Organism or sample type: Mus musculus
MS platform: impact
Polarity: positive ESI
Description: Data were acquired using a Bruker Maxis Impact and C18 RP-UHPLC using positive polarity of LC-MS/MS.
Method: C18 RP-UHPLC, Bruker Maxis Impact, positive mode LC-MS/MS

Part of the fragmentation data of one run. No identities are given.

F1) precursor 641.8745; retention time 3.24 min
main peaks, >20% | 147.0772 244.1305
other peaks, <20% | 84.0790 86.0979 110.0724 129.1027 130.0505 173.1288 183.1516 198.0908 201.1265 216.0977 216.1276 227.1010 231.1255 245.1320 302.1735 304.1328 398.2060 503.2449 530.2988 627.3479

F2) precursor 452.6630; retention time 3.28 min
main peaks, >20% | 130.0656 159.0917 302.1108 395.1498
other peaks, <20% | 129.1018 131.0686 132.0821 136.0743 146.0594 160.0963 188.0695 202.0167 217.0400 251.0902 279.1077 293.1084 324.1035 360.1252 395.6512 405.1488 444.1566 452.6655

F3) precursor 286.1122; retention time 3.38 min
main peaks, >20% | 135.0803 163.0761 164.0833 197.0638
other peaks, <20% | 107.0855 117.0703 123.0442 124.0521 127.0208 139.0204 141.0000 149.0605 151.0582 155.0175 165.0880 169.0688 179.0538 198.0674

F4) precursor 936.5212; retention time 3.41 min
main peaks, >20% | 354.2162 732.4374 732.9395 781.9722 782.4733 936.5223
other peaks, <20% | 129.1024 147.0768 173.1297 201.1232 226.1187 355.2183 357.2144 425.2533 524.3220 730.4118 733.4391 782.9744 843.5007 844.4942 884.4711 884.9725

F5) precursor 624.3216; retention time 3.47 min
main peaks, >20% | 622.0325
other peaks, <20% | 477.9929 540.0087 558.0194

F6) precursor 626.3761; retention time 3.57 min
main peaks, >20% | 129.1020 230.1493 329.2181 623.0320 624.0325
other peaks, <20% | 130.1037 136.0761 212.1388 231.1537 233.1286 256.1650 261.1229 311.2082 330.2224 369.2494 405.7293 414.3061 442.3010 499.2635 541.0061 622.0297 626.3794

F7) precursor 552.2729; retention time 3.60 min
main peaks, >20% | 136.0748 183.1484 299.1378 327.1329
other peaks, <20% | 84.0445 101.0687 137.0785 141.0643 165.0537 182.0798 197.1277 211.1430 247.1063 268.1645 269.1227 292.1280 293.1125 300.1414 328.1358 351.2017 369.2125 426.2013

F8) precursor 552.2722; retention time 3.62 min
main peaks, >20% | 136.0748 299.1375
other peaks, <20% | 70.0654 101.0711 137.0768 141.0653 159.0763 165.0534 182.0803 183.1479 197.1269 211.1439 247.1065 268.1645 292.1251 293.1120 300.1401 310.1349 327.1322 328.1364 351.2016 369.2119

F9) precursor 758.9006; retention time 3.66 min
main peaks, >20% | 227.1007 344.1801 588.3005
other peaks, <20% | 70.0658 120.0786 169.1325 197.1277 199.1079 217.1325 218.1351 229.1174 245.1267 247.1240 268.1633 326.1700 345.1846 415.2308 471.2203 491.2464 589.3020 659.3371 758.9008

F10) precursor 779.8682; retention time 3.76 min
main peaks, >20% | 136.0742 185.0900 235.1417 253.1159 350.1676 351.1710
other peaks, <20% | 70.0654 120.0793 157.0953 166.0845 183.1471 211.1417 236.1447 263.1360 264.1360 268.1641 332.1576 369.2075 421.2034 497.2674 632.3357 660.3288

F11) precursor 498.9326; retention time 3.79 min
main peaks, >20% | 120.0791 129.1006 217.1308 219.1461 227.0995
other peaks, <20% | 70.0659 121.0825 141.0998 169.0943 186.1211 199.1051 218.1334 220.1500 245.1254 247.1410 258.1414 276.1523 326.1667 333.1872 461.2666 462.2263 467.2504

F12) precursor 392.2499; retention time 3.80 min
main peaks, >20% | 120.0791 233.1616
other peaks, <20% | 86.0958 121.0824 234.1646 245.1828

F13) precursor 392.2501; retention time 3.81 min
main peaks, >20% | 120.0792
other peaks, <20% | 86.0960 121.0824 233.1619 245.1832

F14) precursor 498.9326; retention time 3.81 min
main peaks, >20% | 120.0791 129.1007 217.1311 219.1462 227.0990
other peaks, <20% | 70.0655 103.0525 121.0818 141.1002 169.0947 186.1214 199.1049 240.1327 245.1234 247.1412 258.1412 276.1523 326.1675 461.2667 462.2264 467.2476 467.7514

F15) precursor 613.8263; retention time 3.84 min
main peaks, >20% | 86.0956 120.0796 129.0999 136.0737 155.0793 156.0757 173.1252 201.1204 217.1312 219.1453 245.1254 300.1881 337.2172 365.2148 366.2099 423.2313 520.2823 521.2894
other peaks, <20% | 159.0897 183.1469 227.0995 252.1324

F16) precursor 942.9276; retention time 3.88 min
main peaks, >20% | 350.1670 351.1708
other peaks, <20% | 136.0729 157.0949 185.0894 253.1149 332.1585 345.1346 369.2103 421.2021 435.1518 453.1586 497.2679 504.2064 534.2202 552.2265 637.2794 876.4023

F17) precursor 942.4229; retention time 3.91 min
main peaks, >20% | 185.0895 350.1672
other peaks, <20% | 136.0741 157.0956 253.1137 332.1559 351.1697 369.2085 380.1418 407.1617 421.2035 425.1667 435.1506 453.1576 479.2570 497.2684 504.2063 534.2185 552.2267 660.3291 744.3460 876.3998

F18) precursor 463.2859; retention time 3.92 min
main peaks, >20% | 86.0958 120.0790 191.1152 219.1094 245.1822
other peaks, <20% | 121.0822 132.1002 192.1181 220.1129 233.1611 246.1847 261.1560

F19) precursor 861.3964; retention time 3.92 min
main peaks, >20% | 185.0896 299.1349 327.1297 350.1669 351.1696
other peaks, <20% | 136.0734 157.0950 166.0836 183.1469 253.1148 268.1616 300.1384 328.1322 332.1566 369.2095 421.2040 426.1967 427.2004 497.2644 636.3305 660.3264 794.4005

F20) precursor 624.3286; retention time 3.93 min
main peaks, >20% | 622.0217
other peaks, <20% | 477.9838 539.9987 558.0116

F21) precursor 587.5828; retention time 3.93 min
main peaks, >20% | 136.0737 299.1353
other peaks, <20% | 119.0473 120.0789 137.0771 183.1453 235.1409 300.1389 327.1291 399.6711 435.6617 457.6776 458.1782 572.2295

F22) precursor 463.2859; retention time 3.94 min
main peaks, >20% | 86.0957 120.0790 191.1151 219.1096
other peaks, <20% | 121.0820 192.1178 220.1126 233.1614 245.1821

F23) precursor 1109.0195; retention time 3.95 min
main peaks, >20% | 211.1411 212.0998 415.2288 416.2317 950.9473 951.4484 951.9498 1109.0190
other peaks, <20% | 183.1466 309.1517 316.1457 318.1771 413.1984 422.2345 527.2395 546.2680 624.2907 737.3745 845.4005 845.9020 952.4515 1007.4809

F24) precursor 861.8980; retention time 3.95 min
main peaks, >20% | 136.0738 185.0894 299.1346 327.1293 350.1664
other peaks, <20% | 70.0647 120.0796 157.0946 166.0834 183.1458 253.1140 268.1626 300.1379 328.1332 332.1570 351.1695 369.2081 421.2026 426.1961 427.2004 497.2654 660.3270

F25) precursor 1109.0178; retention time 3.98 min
main peaks, >20% | 183.1460 211.1400 212.0991 415.2281 416.2299 950.9464 951.4496 1109.0161
other peaks, <20% | 86.0962 184.1048 309.1507 316.1449 318.1749 413.1980 422.2339 462.2573 527.2391 546.2675 737.3718 845.4000 951.9440 952.4519

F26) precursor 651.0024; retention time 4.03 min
main peaks, >20% | 120.0775 169.0921 217.1279 219.1432 227.0960 247.1374 326.1625
other peaks, <20% | 70.0649 121.0809 129.0984 141.0984 186.1192 199.1015 218.1304 220.1464 243.1267 245.1219 248.1399 316.1569 318.1731 374.1608 473.2254

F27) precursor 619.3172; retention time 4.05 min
main peaks, >20% | 120.0771 217.1270 219.1425 227.0959 245.1208 247.1363 326.1617 351.1926 539.9906
other peaks, <20% | 141.0974 169.0922 199.1019 204.1283 220.1453 248.1395 450.2588 460.7345 473.2265 475.9809 477.9754 496.2521 558.0003

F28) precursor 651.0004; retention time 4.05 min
main peaks, >20% | 120.0771 169.0918 217.1265 219.1422 227.0955 247.1363 326.1615
other peaks, <20% | 70.0640 121.0801 129.0977 141.0975 186.1193 199.1023 218.1290 220.1457 230.1074 245.1211 316.1577 318.1723 374.1602 445.2299 473.2245

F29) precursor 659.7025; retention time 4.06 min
main peaks, >20% | 86.0952 129.0978 130.0617 159.0867 200.1335 231.1642 298.1101 315.1344 439.7322 440.2350 496.2741 539.2956 595.8322 596.3382
other peaks, <20% | 101.0686 160.0898 204.1079 242.1410 496.7744 539.8014 652.3789 652.8783

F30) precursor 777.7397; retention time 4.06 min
main peaks, >20% | 131.1142 136.0716 242.1418 277.1462 405.2009
other peaks, <20% | 86.0940 155.0770 175.1134 183.1443 225.1165 243.1467 249.1521 268.1582 292.1228 351.1932 406.2030 464.7408 518.2816 530.3265 645.3502 761.4069 761.9126
